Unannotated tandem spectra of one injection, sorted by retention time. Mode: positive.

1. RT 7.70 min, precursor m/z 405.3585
89.0594[44]
133.0875[39]
151.1005[19]
162.9060[10]
166.0869[10]
195.1223[100]
196.1288[16]
283.2646[41]
403.2495[12]
405.3538[83]

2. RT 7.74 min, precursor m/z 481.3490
103.0381[3]
131.0639[3]
156.8956[4]
202.1759[4]
219.1991[3]
240.8895[6]
283.1756[4]
387.2344[4]
461.3200[3]
481.3519[100]

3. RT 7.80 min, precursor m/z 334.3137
119.0814[8]
135.1133[8]
152.1071[10]
156.0778[12]
240.2748[11]
317.1195[8]
332.2160[11]
332.2945[14]
332.3220[16]
334.3107[100]

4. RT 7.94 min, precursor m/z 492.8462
89.0578[8]
122.0259[5]
133.0866[14]
133.1122[6]
177.1147[13]
267.2708[6]
297.2865[6]
311.2972[100]
312.3002[15]
318.2018[6]

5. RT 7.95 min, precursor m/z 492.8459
89.0620[11]
93.0704[14]
102.0703[13]
133.0858[35]
177.1131[20]
221.1412[12]
267.2679[13]
311.2988[100]
312.2994[16]
377.2169[10]

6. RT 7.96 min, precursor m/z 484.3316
85.0510[10]
166.0907[11]
171.0206[10]
188.1072[13]
204.1054[10]
208.1415[11]
311.2940[100]
312.2984[16]
464.3430[13]
482.3921[15]

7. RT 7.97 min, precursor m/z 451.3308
85.1045[6]
87.0451[6]
89.0615[12]
111.1231[6]
133.0855[19]
177.1096[7]
199.1803[6]
311.2932[100]
312.2989[36]
367.2426[7]

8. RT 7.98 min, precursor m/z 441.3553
119.0853[5]
123.1131[5]
188.1027[6]
215.1186[6]
269.9746[8]
270.1163[6]
311.2969[14]
351.9335[6]
399.1823[7]
441.3515[100]

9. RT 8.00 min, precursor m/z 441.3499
81.0715[6]
111.1206[3]
121.1016[5]
295.2451[3]
311.2878[12]
312.3004[4]
423.3692[4]
438.3283[3]
439.3917[4]
441.3553[100]

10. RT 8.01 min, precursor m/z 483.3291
117.0909[5]
133.0820[4]
208.1405[4]
347.3234[7]
377.1321[4]
393.8301[4]
463.4330[5]
481.2555[5]
481.3603[9]
483.3278[100]

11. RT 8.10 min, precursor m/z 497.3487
188.0736[4]
198.1136[3]
222.1510[6]
238.8751[4]
279.2040[5]
307.1894[4]
375.3473[3]
483.4118[4]
490.2492[4]
497.3439[100]

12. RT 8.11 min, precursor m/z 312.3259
95.0172[5]
97.1011[4]
109.1001[4]
131.9792[4]
135.1168[3]
186.7806[4]
270.3196[3]
271.2879[4]
290.2360[4]
312.3243[100]

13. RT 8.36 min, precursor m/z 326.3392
85.1012[6]
114.0914[7]
131.0678[6]
133.0873[15]
138.0828[6]
183.1385[9]
247.1190[7]
284.3003[11]
322.8140[7]
326.3416[100]

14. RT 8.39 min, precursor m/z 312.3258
83.0845[13]
139.1142[6]
143.1079[7]
153.0000[7]
172.1731[7]
254.0471[7]
271.2809[6]
272.8815[8]
310.3060[7]
312.3234[100]

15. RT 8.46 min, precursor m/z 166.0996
84.0424[5]
123.0902[9]
123.9220[4]
124.0549[5]
124.0877[55]
125.0756[14]
125.9655[3]
142.9670[4]
150.0691[4]
166.0980[100]

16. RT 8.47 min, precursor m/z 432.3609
98.9848[34]
151.0767[7]
152.0799[15]
164.0826[17]
189.0902[9]
191.1071[77]
203.1125[9]
414.3435[8]
415.3566[8]
432.3587[100]

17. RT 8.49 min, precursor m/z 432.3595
98.9861[22]
151.0779[14]
164.0868[10]
180.9776[7]
191.1065[60]
192.1120[15]
194.9958[12]
325.8579[7]
413.3482[11]
432.3617[100]

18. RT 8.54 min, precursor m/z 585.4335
299.1397[37]
300.1458[15]
301.1550[14]
351.2085[13]
413.9738[12]
475.9885[15]
558.0199[26]
582.4075[20]
583.9219[16]
585.4372[100]

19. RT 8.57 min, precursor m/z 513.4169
109.0966[6]
121.1010[7]
132.1069[9]
331.2478[6]
453.2011[6]
470.5145[11]
510.3553[7]
511.3515[18]
511.4031[8]
513.4133[100]

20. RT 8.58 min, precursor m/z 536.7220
81.0388[12]
117.0934[26]
120.0868[11]
282.2786[100]
283.2775[11]
291.2224[9]
299.3229[10]
311.3024[14]
520.5206[10]
533.3396[14]

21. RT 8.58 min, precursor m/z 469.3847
124.0570[4]
239.2616[5]
250.2521[17]
269.2686[4]
420.4155[4]
432.4235[4]
450.4286[12]
467.3102[9]
467.5485[4]
469.3863[100]

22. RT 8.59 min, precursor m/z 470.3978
153.0004[16]
250.2557[100]
251.2563[10]
268.2676[11]
270.2430[13]
270.9689[8]
379.2895[8]
450.4265[32]
451.4299[20]
468.4125[11]

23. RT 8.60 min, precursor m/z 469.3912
124.0800[8]
156.1042[11]
163.0744[9]
266.2853[9]
341.0586[10]
409.3211[10]
423.3164[8]
449.4123[9]
466.5407[40]
469.3860[100]

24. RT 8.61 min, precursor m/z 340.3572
83.0881[15]
88.0774[11]
97.0985[8]
125.0988[8]
143.1072[9]
169.1500[8]
179.1808[9]
303.3131[7]
338.3394[57]
340.3556[100]

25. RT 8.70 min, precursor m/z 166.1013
84.0446[4]
110.0773[4]
124.0882[69]
125.0703[3]
125.0887[8]
148.0900[5]
166.0980[100]

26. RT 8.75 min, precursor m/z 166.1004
83.0629[2]
83.9325[2]
84.0392[3]
84.9943[2]
109.0348[3]
124.0880[52]
138.1102[2]
148.0897[3]
150.0656[3]
166.0978[100]

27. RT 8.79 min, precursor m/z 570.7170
134.0915[8]
237.1585[7]
258.1509[7]
300.2862[8]
425.7401[7]
457.1093[8]
525.4323[7]
550.5164[11]
568.5549[8]
570.7186[100]

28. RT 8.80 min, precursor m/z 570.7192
157.0998[9]
175.1337[13]
300.2987[8]
371.2269[12]
504.8171[8]
567.4007[17]
568.4086[8]
568.5612[14]
568.9035[12]
570.7202[100]

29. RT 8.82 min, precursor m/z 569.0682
220.1668[31]
233.1765[63]
247.8323[31]
281.9570[31]
282.2838[48]
299.3090[50]
310.3165[91]
550.4951[29]
566.5686[100]
567.4468[29]

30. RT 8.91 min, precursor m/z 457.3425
246.1181[10]
268.3043[7]
287.1223[13]
353.2346[7]
373.0717[7]
438.9221[6]
451.4171[6]
455.2454[9]
455.3332[9]
457.3388[100]

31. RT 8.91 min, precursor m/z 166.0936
84.0452[4]
85.0493[3]
123.0806[4]
124.0870[100]
125.0896[8]
142.9702[3]
148.0909[9]
149.0724[4]
149.0952[7]
150.0671[4]

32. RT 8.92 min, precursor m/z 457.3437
80.9476[5]
123.0738[6]
186.1552[9]
191.2263[6]
193.0893[6]
271.1429[5]
295.2518[11]
339.1013[6]
454.3855[5]
457.3401[100]

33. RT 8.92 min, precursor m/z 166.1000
83.0624[5]
84.0437[7]
121.0620[3]
123.9877[2]
124.0870[65]
125.0848[11]
148.0889[3]
150.0612[2]
150.0862[3]
166.0981[100]

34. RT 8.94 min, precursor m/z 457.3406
134.0580[7]
135.1144[7]
151.1489[7]
168.1038[10]
184.0649[6]
246.2252[8]
370.2187[6]
378.8861[6]
414.1638[6]
457.3387[100]

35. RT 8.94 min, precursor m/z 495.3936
98.9844[100]
116.9967[13]
126.0636[5]
190.1647[5]
267.1695[28]
302.8232[5]
327.2077[5]
435.3616[30]
436.3527[8]
457.3388[6]

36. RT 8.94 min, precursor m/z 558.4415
90.9790[4]
117.0861[6]
123.0912[19]
124.0873[100]
125.0880[9]
224.1668[6]
250.0084[5]
255.1525[7]
264.1977[5]
512.3932[5]

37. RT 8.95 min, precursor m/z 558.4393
123.0903[12]
124.0878[100]
125.0700[9]
125.0909[15]
126.0668[17]
165.0960[7]
175.1309[5]
215.1451[6]
258.1650[5]
556.3989[8]

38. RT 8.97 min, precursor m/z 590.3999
117.0917[20]
166.1384[9]
310.3106[31]
487.3322[10]
545.3506[15]
546.2252[11]
587.3945[11]
587.4726[16]
587.5425[13]
590.3995[100]

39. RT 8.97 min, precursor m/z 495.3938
89.0612[4]
98.9841[100]
190.9057[6]
267.1737[21]
356.1484[4]
435.3609[34]
436.3508[5]
457.3372[12]
469.9636[5]
478.4669[5]

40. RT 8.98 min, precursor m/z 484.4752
200.2015[24]
254.2908[17]
266.2839[40]
284.2936[50]
285.3000[23]
448.4425[18]
466.4639[100]
467.4703[20]
482.4009[79]
484.4710[72]

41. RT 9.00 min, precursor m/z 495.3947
87.0419[4]
98.9847[100]
149.1027[4]
239.1496[5]
267.1750[16]
268.1681[4]
278.2847[20]
435.3579[18]
457.3430[7]
478.4670[5]

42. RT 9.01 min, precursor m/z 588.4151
117.0907[47]
165.0721[24]
186.1270[42]
215.1433[27]
273.1941[23]
319.1074[20]
558.0133[64]
585.4341[22]
586.0436[100]
586.2560[26]

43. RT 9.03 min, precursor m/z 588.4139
81.0306[55]
117.0925[65]
135.1245[36]
267.1738[69]
273.1851[74]
558.0176[100]
573.4014[38]
583.3947[41]
586.0438[95]
588.4108[46]

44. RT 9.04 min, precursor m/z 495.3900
98.9844[100]
116.9967[8]
187.0391[7]
267.1811[7]
278.2844[18]
329.1923[5]
435.3532[30]
436.3615[13]
457.3383[13]
458.3483[8]

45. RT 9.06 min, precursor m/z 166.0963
84.0451[4]
124.0864[76]
125.0741[3]
125.0903[3]
126.0975[2]
139.0560[2]
148.0882[6]
149.0881[4]
150.0651[5]
166.0979[100]

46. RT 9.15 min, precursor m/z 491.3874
98.9849[100]
211.1161[8]
261.2585[10]
267.1700[8]
327.8259[7]
386.2455[8]
473.3336[9]
473.3702[13]
489.2560[8]
491.3897[51]

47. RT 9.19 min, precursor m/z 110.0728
97.0114[8]
108.5200[5]
110.0726[100]

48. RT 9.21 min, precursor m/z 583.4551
99.0819[10]
117.0905[13]
165.1017[8]
435.3565[9]
558.0203[16]
563.5651[7]
581.3579[8]
581.4089[28]
581.5294[9]
583.4557[100]

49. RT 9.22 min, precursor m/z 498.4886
98.9862[20]
200.2041[15]
280.2950[18]
298.3119[52]
316.3217[13]
457.3413[25]
480.4810[100]
481.4796[47]
482.4840[16]
498.4843[69]

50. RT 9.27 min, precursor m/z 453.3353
98.9850[7]
187.0369[42]
188.0390[2]
205.0478[4]
268.1790[3]
284.8064[2]
354.4051[2]
416.7302[2]
451.2313[2]
453.3336[100]

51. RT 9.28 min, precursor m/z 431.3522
98.9846[100]
163.1175[6]
165.0917[9]
167.0713[28]
175.1096[7]
429.2191[12]
429.2812[11]
429.3240[9]
429.3729[17]
431.3463[56]

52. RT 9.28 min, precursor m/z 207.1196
83.0632[4]
124.0882[10]
148.0739[10]
148.0871[12]
150.0625[15]
162.1319[7]
165.1149[100]
166.0990[18]
176.1430[5]
207.1232[79]

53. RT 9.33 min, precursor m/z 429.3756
85.1012[18]
165.0919[44]
167.0673[25]
175.1150[13]
179.0753[15]
181.0859[11]
205.1184[12]
207.0987[11]
427.3038[56]
429.3777[100]

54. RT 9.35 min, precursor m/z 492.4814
98.9861[45]
187.0395[13]
264.2705[100]
265.2682[23]
267.2780[10]
282.2724[10]
283.2817[11]
453.3294[18]
489.3394[10]
492.4756[28]

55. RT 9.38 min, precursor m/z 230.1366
83.0621[71]
124.0860[71]
131.0584[74]
147.0938[89]
150.0766[94]
161.0962[80]
169.0735[100]
171.0946[91]
190.1034[100]
212.0608[100]

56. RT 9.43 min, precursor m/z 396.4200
80.9483[6]
82.9454[6]
124.0866[6]
228.2399[7]
257.1128[10]
264.1285[7]
336.1552[6]
361.2058[6]
394.3456[7]
396.4208[100]

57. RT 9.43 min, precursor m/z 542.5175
180.9051[9]
252.2713[21]
270.2784[36]
283.2681[12]
315.1575[8]
524.5029[100]
525.5099[25]
526.5327[12]
540.5233[13]
542.5215[66]

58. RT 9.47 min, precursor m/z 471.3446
104.9927[100]
109.1046[47]
117.0889[47]
132.9887[70]
135.1133[68]
200.0502[47]
267.1733[81]
275.1316[43]
346.3491[57]
469.3268[77]

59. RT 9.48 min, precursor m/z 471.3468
80.9461[33]
104.9908[100]
172.1440[43]
233.0153[44]
260.8877[29]
284.8145[27]
329.2049[30]
348.0686[38]
411.3253[29]
468.3466[37]

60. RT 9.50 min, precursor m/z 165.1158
83.0622[4]
84.0456[3]
106.0641[4]
123.0818[3]
124.0878[100]
124.1142[3]
125.0740[12]
139.1002[3]
148.0886[9]
165.1141[23]

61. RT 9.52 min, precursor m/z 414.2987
80.9490[9]
119.0876[11]
151.0795[11]
215.1786[23]
226.9625[11]
248.1207[10]
284.8148[15]
321.2580[12]
340.2778[13]
414.2984[100]

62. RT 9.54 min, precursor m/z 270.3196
81.0413[20]
126.0648[23]
127.1141[19]
173.0711[22]
184.8886[50]
227.1233[27]
230.1027[29]
230.1394[100]
231.1419[28]
253.1642[21]

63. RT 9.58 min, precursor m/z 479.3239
98.9840[24]
124.9386[17]
127.0418[6]
211.0452[6]
267.1671[10]
311.1342[11]
389.9133[7]
463.0208[7]
463.4308[6]
479.3200[100]

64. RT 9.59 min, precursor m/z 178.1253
91.0525[5]
119.0510[27]
120.0566[5]
135.0520[8]
148.0850[7]
161.0401[7]
161.0680[6]
161.0966[5]
178.1233[100]

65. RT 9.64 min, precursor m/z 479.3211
98.9854[43]
190.8982[6]
211.0489[5]
257.2711[5]
267.1853[6]
311.1359[11]
329.1581[5]
334.3484[6]
477.4472[6]
479.3262[100]

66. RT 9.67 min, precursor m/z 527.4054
190.9008[15]
203.1805[7]
245.1496[16]
284.2956[8]
327.2289[22]
328.2315[10]
508.4999[8]
525.3438[12]
525.4437[7]
527.4062[100]

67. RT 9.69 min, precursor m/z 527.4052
190.8985[8]
242.2523[9]
245.1511[25]
327.2293[54]
508.5013[15]
509.5308[9]
525.2295[8]
525.3574[17]
525.4601[17]
527.4008[100]

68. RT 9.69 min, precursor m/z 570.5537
233.0269[14]
266.2874[13]
284.2929[50]
534.5288[19]
552.5349[76]
553.5409[21]
567.4549[16]
568.5640[21]
568.5976[21]
570.5471[100]

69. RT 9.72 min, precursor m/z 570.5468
135.0731[13]
284.2988[30]
457.3774[14]
534.5387[17]
536.5148[14]
552.5363[74]
553.4402[18]
553.5402[39]
568.5820[16]
570.5526[100]

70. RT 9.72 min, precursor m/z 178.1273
91.0559[7]
119.0495[41]
120.0797[5]
136.0983[5]
137.0916[6]
162.1039[7]
178.1238[100]

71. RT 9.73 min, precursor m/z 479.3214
98.9846[8]
124.9376[9]
308.8110[4]
311.1364[12]
314.0777[3]
410.7628[4]
436.3719[9]
476.4256[4]
477.2957[5]
479.3275[100]

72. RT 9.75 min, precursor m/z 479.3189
98.9837[12]
180.1048[3]
223.1850[3]
225.0730[3]
245.0824[2]
246.9859[2]
311.1376[9]
425.2799[2]
436.9859[4]
479.3244[100]

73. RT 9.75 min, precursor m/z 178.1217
91.0551[13]
119.0505[18]
135.0904[7]
136.1017[3]
137.0889[6]
146.0830[4]
159.0535[3]
168.9313[5]
178.1222[100]

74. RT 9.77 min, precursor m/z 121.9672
115.0768[13]
121.9662[100]

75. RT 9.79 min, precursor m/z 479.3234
98.9833[7]
124.9344[8]
182.8973[4]
211.0392[4]
226.9502[7]
267.1497[4]
311.1366[12]
422.1893[4]
477.2448[6]
479.3251[100]

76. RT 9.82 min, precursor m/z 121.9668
82.0514[17]
121.9682[100]

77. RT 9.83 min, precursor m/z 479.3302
98.9841[100]
116.9983[37]
124.9363[98]
188.1093[36]
206.1168[43]
240.8472[35]
266.0503[38]
345.1034[55]
465.3860[38]
477.3077[55]

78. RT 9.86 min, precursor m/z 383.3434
90.9769[10]
172.0996[6]
186.1156[14]
187.1212[26]
188.1241[6]
200.1364[8]
312.9543[6]
316.9282[7]
317.1931[6]
383.3400[100]

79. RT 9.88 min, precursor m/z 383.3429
138.9465[8]
170.0246[10]
172.0970[9]
186.1130[6]
187.1222[19]
188.1232[5]
216.9238[14]
338.3518[8]
381.3337[6]
383.3393[100]

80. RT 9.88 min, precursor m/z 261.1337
79.9429[7]
81.0754[8]
90.9757[12]
161.0820[5]
201.1057[5]
202.0962[6]
218.1064[6]
233.0069[6]
244.8917[7]
261.1310[100]

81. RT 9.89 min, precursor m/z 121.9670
118.0859[16]
121.9651[100]

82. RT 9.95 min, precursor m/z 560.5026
90.9796[11]
101.0723[7]
133.0327[13]
158.9646[14]
192.0124[11]
252.2669[10]
336.9333[11]
515.3265[15]
519.2675[11]
560.5024[100]

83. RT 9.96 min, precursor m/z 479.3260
98.9834[4]
124.9394[5]
157.0170[3]
158.0894[3]
168.0404[3]
275.3358[4]
311.1328[11]
312.1425[3]
361.1409[3]
479.3261[100]

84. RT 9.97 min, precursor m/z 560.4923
90.9759[71]
124.0858[100]
137.0210[48]
147.0171[50]
158.9634[89]
162.9978[50]
264.2748[50]
525.8443[48]
557.3464[52]
557.4480[56]

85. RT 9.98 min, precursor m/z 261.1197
90.9751[95]
91.9771[68]
111.0766[65]
126.0298[100]
149.0998[78]
162.0985[59]
163.0771[73]
175.0971[78]
192.1318[84]
219.0412[70]

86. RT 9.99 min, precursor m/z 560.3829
99.0808[19]
124.0844[21]
222.9831[18]
254.0529[20]
276.0279[18]
515.3151[22]
515.3762[19]
546.5521[20]
557.3671[19]
560.3874[100]

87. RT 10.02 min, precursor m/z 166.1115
83.0575[5]
108.0429[3]
123.0786[3]
124.0872[100]
125.0713[12]
125.0932[5]
136.1003[3]
148.0882[13]
149.0820[3]
150.0709[2]

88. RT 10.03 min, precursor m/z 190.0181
87.9768[25]
104.0085[100]
104.0459[8]
121.0443[10]
130.0235[13]
146.9171[10]
147.0142[14]
148.0870[6]
172.0323[9]
173.0312[6]

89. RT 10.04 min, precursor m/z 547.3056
195.9939[10]
360.2386[9]
458.3065[9]
460.4825[11]
479.3238[100]
480.3311[22]
481.3224[9]
481.3507[15]
545.3765[18]
547.3121[17]

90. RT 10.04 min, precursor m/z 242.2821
85.1014[10]
97.0989[2]
107.9693[2]
174.9913[2]
184.2117[1]
201.0754[2]
202.0606[1]
207.0945[1]
225.1116[2]
242.2855[100]

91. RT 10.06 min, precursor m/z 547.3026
116.0739[6]
256.9603[7]
262.2397[9]
298.3435[8]
479.3243[100]
480.3296[18]
481.3298[7]
544.4184[7]
545.3607[16]
545.3952[12]

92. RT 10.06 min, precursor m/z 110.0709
109.0755[100]
110.0702[83]

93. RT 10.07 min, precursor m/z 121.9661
82.0670[12]
83.0606[10]
106.0641[12]
121.9664[100]

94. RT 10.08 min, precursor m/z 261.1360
90.9767[100]
126.0258[74]
147.0115[62]
202.0963[62]
203.1285[41]

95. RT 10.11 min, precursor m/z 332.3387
91.0542[55]
162.9957[45]
172.1139[33]
207.1224[29]
240.2666[100]
267.0181[43]
322.0805[36]
330.1613[68]
330.2537[32]
330.3182[39]

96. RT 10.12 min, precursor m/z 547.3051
124.9399[13]
226.9526[10]
339.1530[10]
479.3236[100]
480.3308[33]
481.3300[10]
545.2393[12]
545.3649[31]
545.5044[16]
547.3068[29]

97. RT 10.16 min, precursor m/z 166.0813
83.0638[5]
109.0625[3]
120.0833[2]
124.0876[100]
125.0748[8]
125.0932[11]
126.0754[2]
132.9318[3]
148.0896[5]
162.9859[3]

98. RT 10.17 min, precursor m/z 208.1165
80.9465[17]
84.0473[17]
124.0879[25]
125.0792[20]
148.0856[21]
150.0708[33]
150.1054[16]
165.1139[100]
166.0961[20]
208.1180[42]

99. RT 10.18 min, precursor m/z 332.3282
80.9517[8]
91.0555[9]
98.0587[7]
119.0878[10]
124.0872[10]
215.0698[7]
240.2672[9]
241.2650[8]
265.0368[6]
332.3303[100]

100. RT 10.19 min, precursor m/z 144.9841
85.0400[2]
104.0483[5]
121.9665[100]
122.9694[3]
123.9684[3]
131.9617[24]
133.9589[2]
144.9816[57]

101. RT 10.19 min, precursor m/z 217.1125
80.9496[100]
90.9792[41]
160.0807[26]
161.1097[37]
175.0963[37]
176.1049[28]
177.1224[23]
177.1415[40]
200.1168[32]
215.0908[28]

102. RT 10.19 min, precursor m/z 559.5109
90.9817[16]
101.0611[11]
126.0750[10]
158.9605[23]
184.8909[13]
436.3635[10]
516.3404[11]
557.4008[15]
557.4963[33]
559.5174[100]

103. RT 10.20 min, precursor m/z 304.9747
91.0539[46]
104.0104[32]
113.0628[38]
150.9861[31]
168.0243[39]
168.0354[47]
170.0357[29]
190.0225[100]
212.2389[70]
239.1042[29]

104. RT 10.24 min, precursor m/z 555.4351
101.0520[8]
124.0896[9]
226.9518[12]
255.2448[9]
273.1762[31]
327.2284[78]
328.2260[8]
553.2706[9]
553.8344[9]
555.4346[100]

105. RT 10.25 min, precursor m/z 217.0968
80.9489[100]
82.9470[28]
102.9714[26]
148.9401[28]
161.0979[14]
170.9632[23]
173.9820[23]

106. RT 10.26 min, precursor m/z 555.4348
147.0195[7]
226.9557[9]
265.0791[10]
273.1859[14]
327.2267[23]
328.2335[11]
552.8093[9]
553.2758[9]
553.3431[28]
555.4333[100]

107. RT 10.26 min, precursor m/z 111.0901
93.0445[6]
100.0085[6]
111.0926[100]

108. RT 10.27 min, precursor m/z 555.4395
124.0888[17]
233.0415[12]
264.2720[16]
327.2295[51]
328.2286[17]
534.5292[27]
552.3511[12]
553.3422[17]
553.4110[12]
555.4363[100]

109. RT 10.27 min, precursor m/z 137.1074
95.0685[31]
97.0773[40]
109.0780[26]
110.0578[20]
110.0770[19]
121.1016[22]
137.1052[100]

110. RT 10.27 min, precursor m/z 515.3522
135.0013[8]
240.9442[10]
353.2251[8]
386.9792[9]
441.3629[9]
444.3138[8]
479.3300[11]
513.0081[11]
513.4063[19]
515.3555[100]

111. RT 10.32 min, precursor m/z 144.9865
85.0398[3]
121.9664[100]
122.9712[5]
123.9653[3]
131.9633[23]
144.9832[39]

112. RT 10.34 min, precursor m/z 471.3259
90.9761[8]
170.0352[13]
226.9516[11]
233.0244[8]
234.0194[9]
256.2810[17]
268.9989[7]
333.0121[13]
336.9979[9]
471.3279[100]

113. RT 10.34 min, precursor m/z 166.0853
83.0614[7]
124.0878[100]
125.0862[11]
148.0848[3]
164.1192[3]

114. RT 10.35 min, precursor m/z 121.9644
80.9484[7]
81.0444[6]
82.0717[7]
100.1080[6]
103.9616[5]
121.9664[100]

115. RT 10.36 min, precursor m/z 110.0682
109.0306[9]
109.0763[100]
109.1052[9]
110.0721[92]

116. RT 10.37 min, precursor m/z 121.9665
94.0547[6]
95.0618[4]
107.0613[7]
121.9667[100]

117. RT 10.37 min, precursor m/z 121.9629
80.9418[3]
121.9664[100]

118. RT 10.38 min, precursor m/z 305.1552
91.0541[16]
147.0115[9]
168.0415[12]
168.9397[7]
170.0273[7]
190.0181[8]
212.2401[18]
258.0096[11]
303.1463[11]
305.1567[100]

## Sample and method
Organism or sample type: Homo sapiens
MS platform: maXis
Study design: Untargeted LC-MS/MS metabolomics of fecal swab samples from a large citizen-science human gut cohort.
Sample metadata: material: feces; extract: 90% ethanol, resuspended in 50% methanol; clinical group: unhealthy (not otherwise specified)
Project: AmericanGut3K dataset
